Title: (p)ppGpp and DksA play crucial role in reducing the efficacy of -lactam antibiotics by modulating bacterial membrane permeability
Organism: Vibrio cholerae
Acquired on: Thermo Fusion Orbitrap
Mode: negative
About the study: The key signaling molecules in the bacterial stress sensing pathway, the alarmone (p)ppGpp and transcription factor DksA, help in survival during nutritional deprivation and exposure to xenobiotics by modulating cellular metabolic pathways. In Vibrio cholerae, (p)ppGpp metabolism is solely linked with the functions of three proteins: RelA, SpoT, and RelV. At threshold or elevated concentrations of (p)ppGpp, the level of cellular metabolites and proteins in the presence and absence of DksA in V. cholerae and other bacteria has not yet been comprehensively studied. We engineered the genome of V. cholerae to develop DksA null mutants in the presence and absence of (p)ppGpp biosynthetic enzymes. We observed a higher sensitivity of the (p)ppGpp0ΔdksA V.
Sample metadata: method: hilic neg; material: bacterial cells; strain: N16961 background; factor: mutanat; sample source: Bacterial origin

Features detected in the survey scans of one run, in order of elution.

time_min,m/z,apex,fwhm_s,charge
2.17,606.9945,1.3e4,60,-
2.17,304.9783,1.3e4,50,-
2.17,505.9674,1.1e4,32,-
2.17,787.6653,9.0e3,14,-
2.20,944.6786,1.9e4,52,-
2.20,878.7574,1.4e4,52,-
2.20,568.9960,9.8e3,16,-
2.20,411.3176,9.8e3,39,-
2.20,478.6603,9.8e3,25,-
2.20,950.2444,9.5e3,43,-
2.20,984.6745,9.3e3,28,-
2.23,942.0161,3.3e4,44,-
2.23,730.6687,3.1e4,46,-
2.23,930.7622,2.3e4,55,-
2.23,463.6554,2.2e4,59,-
2.23,821.6701,1.6e4,52,-
2.23,701.6439,1.4e4,62,-
2.23,703.6407,1.2e4,71,-
2.23,693.6688,1.1e4,43,-
2.23,585.9979,1.0e4,43,-
2.23,918.5100,1.0e4,34,-
2.23,425.6572,1.0e4,23,-
2.23,339.9476,9.8e3,39,-
2.23,519.3215,9.4e3,14,-
2.23,502.3193,9.2e3,16,-
2.23,976.0199,9.0e3,12,-
2.26,943.0147,3.8e4,57,-
2.26,424.2472,2.1e4,14,-
2.26,748.3361,1.7e4,62,-
2.26,945.3442,1.7e4,20,-
2.26,839.7541,1.6e4,52,-
2.26,845.6482,1.5e4,64,-
2.26,942.6808,1.2e4,12,-
2.26,608.3252,1.1e4,20,-
2.26,123.0279,1.0e4,11,-
2.26,988.3225,9.3e3,36,-
2.29,835.0112,3.9e4,50,-
2.29,462.3238,2.2e4,59,-
2.29,479.3260,2.0e4,43,-
2.29,927.0112,1.9e4,52,-
